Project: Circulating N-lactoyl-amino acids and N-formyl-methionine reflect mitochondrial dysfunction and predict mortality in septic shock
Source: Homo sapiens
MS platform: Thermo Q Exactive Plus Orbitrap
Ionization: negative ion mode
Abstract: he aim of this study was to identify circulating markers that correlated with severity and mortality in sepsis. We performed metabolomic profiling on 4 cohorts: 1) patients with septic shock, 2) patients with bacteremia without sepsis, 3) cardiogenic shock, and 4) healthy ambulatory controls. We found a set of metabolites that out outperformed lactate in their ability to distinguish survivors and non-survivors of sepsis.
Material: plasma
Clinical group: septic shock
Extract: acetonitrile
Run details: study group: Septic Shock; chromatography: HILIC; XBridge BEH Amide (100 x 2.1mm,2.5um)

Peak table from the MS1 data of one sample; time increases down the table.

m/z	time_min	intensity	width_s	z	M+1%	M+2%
214.997	3.34	1.5e5	9	-	-	-
495.296	3.34	1.3e5	20	1	47	-
343.995	3.34	1.2e5	16	-	-	-
277.089	3.34	1.2e5	11	-	-	-
134.037	3.34	1.1e5	12	-	-	-
125.900	3.34	1.0e5	8	-	-	-
93.002	3.34	8.4e4	15	-	-	-
314.906	3.34	7.4e4	8	-	-	-
221.971	3.34	7.3e4	9	-	-	-
170.829	3.34	5.3e4	10	-	-	-
275.982	3.34	5.2e4	7	-	-	-
200.986	3.34	4.9e4	21	-	-	-
208.935	3.36	5.0e5	12	-	-	-
330.919	3.36	4.2e5	13	1	23	31
346.092	3.36	3.7e5	8	1	14	31
310.116	3.36	2.7e5	9	-	-	-
210.932	3.36	2.2e5	13	-	-	-
254.939	3.36	1.5e5	20	-	-	-
187.019	3.36	1.5e5	12	-	-	-
367.055	3.36	1.5e5	8	-	-	-
251.945	3.36	1.2e5	9	-	-	-
151.040	3.36	1.1e5	31	-	-	-
329.923	3.36	8.4e4	11	-	-	-
234.931	3.36	7.6e4	23	-	-	-
253.019	3.38	7.9e4	11	-	-	-
396.113	3.38	6.9e4	24	-	-	-
209.934	3.38	5.1e4	8	-	-	-
283.035	3.38	4.7e4	5	-	-	-
70.265	3.38	4.5e4	6	-	-	-
245.078	3.40	9.6e5	8	1	10	-
282.052	3.40	1.2e5	8	-	-	-
385.029	3.40	1.0e5	8	-	-	-
276.055	3.40	8.9e4	11	-	-	-
509.275	3.40	7.3e4	21	-	-	-
172.958	3.40	6.7e4	20	-	-	-
258.921	3.42	2.1e5	28	-	-	-
305.099	3.42	1.3e5	8	-	-	-
125.900	3.42	7.2e4	11	-	-	-
367.103	3.42	4.0e4	6	-	-	-
193.013	3.44	1.7e5	10	-	-	-
158.119	3.44	9.9e4	8	-	-	-
195.010	3.44	6.2e4	8	-	-	-
158.034	3.44	4.2e4	7	-	-	-
114.031	3.46	2.0e5	10	-	-	-
293.055	3.46	1.7e5	10	-	-	-
97.005	3.46	1.4e5	8	-	-	-
257.925	3.46	5.1e4	17	-	-	-
137.036	3.48	2.2e5	11	-	-	-
248.023	3.48	1.9e5	11	-	-	-
162.042	3.48	5.6e4	12	-	-	-
295.052	3.48	5.5e4	9	-	-	-
232.925	3.48	4.4e4	17	-	-	-
599.321	3.52	2.2e5	5	1	31	-
621.304	3.52	1.4e5	5	-	-	-
485.077	3.52	5.6e4	10	-	-	-
215.015	3.54	9.6e5	9	1	7	35
597.305	3.54	9.0e4	5	-	-	-
239.060	3.54	5.2e4	7	-	-	-
595.289	3.56	4.6e5	5	1	32	-
529.193	3.56	2.9e5	6	1	29	-
581.241	3.56	8.1e4	7	-	-	-
91.030	3.56	7.6e4	11	-	-	-
199.954	3.56	7.6e4	20	-	-	-
332.077	3.56	7.3e4	10	-	-	-
198.954	3.58	5.9e5	24	-	-	-
479.229	3.58	1.8e5	5	-	-	-
278.055	3.58	1.4e5	7	-	-	-
445.208	3.58	8.3e4	5	-	-	-
216.029	3.58	6.3e4	6	-	-	-
156.103	3.58	6.2e4	7	-	-	-
195.114	3.58	6.1e4	7	-	-	-
200.951	3.58	4.7e4	17	-	-	-
180.053	3.60	7.0e5	8	1	7	-
142.973	3.60	5.1e5	25	-	-	-
183.052	3.60	5.0e5	10	1	10	-
262.620	3.60	3.1e5	6	-	-	-
371.161	3.60	2.5e5	6	-	-	-
156.067	3.60	1.6e5	18	-	-	-
535.219	3.60	1.0e5	6	-	-	-
526.248	3.60	7.3e4	5	-	-	-
467.265	3.60	5.7e4	5	-	-	-
263.628	3.62	7.6e5	6	2	29	-
528.264	3.62	3.1e5	7	1	30	-
195.976	3.62	2.6e5	24	-	-	-
350.088	3.62	2.0e5	6	-	-	-
144.970	3.62	1.6e5	24	-	-	-
123.949	3.62	1.3e5	27	-	-	-
462.177	3.62	1.2e5	6	-	-	-
217.062	3.62	5.6e4	13	-	-	-
836.674	3.62	4.8e4	15	-	-	-
295.063	3.62	4.1e4	5	-	-	-
516.098	3.64	1.0e6	6	1	26	33
139.985	3.64	8.9e5	10	-	-	-
77.016	3.64	4.2e5	8	-	-	-
252.088	3.64	3.5e5	7	-	-	-
167.035	3.64	2.1e5	12	-	-	-
197.958	3.64	1.4e5	26	-	-	-
512.156	3.64	1.3e5	6	-	-	-
293.066	3.64	1.3e5	8	-	-	-
335.135	3.64	1.0e5	7	-	-	-
363.166	3.64	6.2e4	5	-	-	-
282.992	3.64	4.3e4	6	-	-	-
127.051	3.66	6.7e5	4	-	-	-
140.976	3.66	5.2e5	23	-	-	-
134.013	3.66	1.8e5	10	-	-	-
141.980	3.66	1.0e5	7	-	-	-
106.923	3.66	8.6e4	23	-	-	-
168.030	3.66	8.0e4	6	-	-	-
142.026	3.66	6.2e4	8	-	-	-
138.056	3.66	5.7e4	10	-	-	-
70.946	3.68	9.6e5	25	-	-	-
72.943	3.68	9.1e5	24	-	-	-
150.056	3.68	6.0e5	6	-	-	-
391.115	3.68	6.0e5	6	1	19	-
302.114	3.68	4.8e5	5	-	-	-
87.973	3.68	4.7e5	24	-	-	-
178.051	3.68	2.9e5	10	1	13	-
89.970	3.68	2.9e5	23	-	-	-
245.093	3.68	2.6e5	5	-	-	-
74.940	3.68	2.3e5	24	-	-	-
193.979	3.68	2.2e5	25	-	-	-
108.029	3.68	2.1e5	10	-	-	-
72.993	3.68	2.1e5	27	-	-	-
219.114	3.68	2.0e5	7	-	-	-
335.102	3.68	1.8e5	10	-	-	-
215.010	3.68	1.6e5	159	-	-	-
197.973	3.68	1.5e5	19	-	-	-
125.946	3.68	1.5e5	26	-	-	-
125.036	3.68	1.5e5	11	-	-	-
836.008	3.68	1.3e5	5	1	57	-
98.036	3.68	1.2e5	12	-	-	-
611.380	3.68	1.1e5	5	-	-	-
122.025	3.68	1.1e5	30	-	-	-
108.920	3.68	9.4e4	24	-	-	-
156.030	3.68	9.0e4	18	-	-	-
291.210	3.68	8.1e4	8	-	-	-
242.997	3.68	7.9e4	6	-	-	-
838.670	3.68	7.7e4	6	-	-	-
356.983	3.68	7.5e4	5	-	-	-
121.044	3.68	6.7e4	8	-	-	-
499.656	3.68	6.7e4	8	-	-	-
133.061	3.68	5.3e4	7	-	-	-
354.986	3.68	5.0e4	11	-	-	-
840.001	3.68	5.0e4	14	-	-	-
196.028	3.70	9.1e5	6	-	-	-
158.082	3.70	8.6e5	6	1	9	-
311.071	3.70	7.0e5	6	-	-	-
112.999	3.70	6.8e5	10	1	9	12
319.059	3.70	6.5e5	5	-	-	-
126.031	3.70	4.4e5	14	-	-	-
222.077	3.70	4.2e5	4	-	-	-
112.986	3.70	4.1e5	11	-	-	-
182.028	3.70	4.1e5	6	-	-	-
119.045	3.70	4.0e5	13	-	-	-
173.082	3.70	3.8e5	8	-	-	-
105.019	3.70	3.4e5	11	-	-	-
201.113	3.70	3.3e5	5	-	-	-
187.098	3.70	3.1e5	10	-	-	-
245.012	3.70	3.1e5	6	-	-	-
159.066	3.70	3.0e5	10	-	-	-
217.035	3.70	3.0e5	6	-	-	-
107.050	3.70	2.9e5	7	-	-	-
130.051	3.70	2.8e5	14	-	-	-
537.234	3.70	1.8e5	5	-	-	-
112.015	3.70	1.8e5	13	-	-	-
321.056	3.70	1.6e5	6	-	-	-
174.077	3.70	1.4e5	5	-	-	-
114.056	3.70	1.4e5	12	-	-	-
509.275	3.70	1.4e5	7	-	-	-
157.062	3.70	1.4e5	7	-	-	-
157.051	3.70	1.2e5	13	-	-	-
88.041	3.70	1.2e5	19	-	-	-
257.176	3.70	1.2e5	7	-	-	-
126.056	3.70	1.1e5	6	-	-	-
123.048	3.70	1.0e5	11	-	-	-
185.082	3.70	1.0e5	8	-	-	-
121.033	3.70	9.2e4	8	-	-	-
99.926	3.70	9.1e4	25	-	-	-
198.065	3.70	8.9e4	8	-	-	-
452.136	3.70	8.3e4	9	-	-	-
136.010	3.70	8.0e4	7	-	-	-
148.040	3.70	7.6e4	11	-	-	-
138.020	3.70	7.4e4	24	-	-	-
123.020	3.70	7.3e4	19	-	-	-
172.098	3.70	6.5e4	10	-	-	-
297.243	3.70	6.3e4	18	-	-	-
221.111	3.72	9.7e5	4	-	-	-
93.997	3.72	9.6e5	4	-	-	-
237.025	3.72	9.6e5	4	-	-	-
144.030	3.72	9.2e5	5	-	-	-
105.053	3.72	8.6e5	5	-	-	-
88.004	3.72	8.5e5	11	-	-	-
129.056	3.72	8.4e5	22	1	7	-
183.139	3.72	8.0e5	4	-	-	-
481.244	3.72	8.0e5	7	1	25	-
195.033	3.72	7.2e5	5	-	-	-
161.082	3.72	6.9e5	4	-	-	-
125.991	3.72	6.6e5	5	-	-	-
129.036	3.72	6.5e5	5	-	-	-
159.030	3.72	6.5e5	6	-	-	-
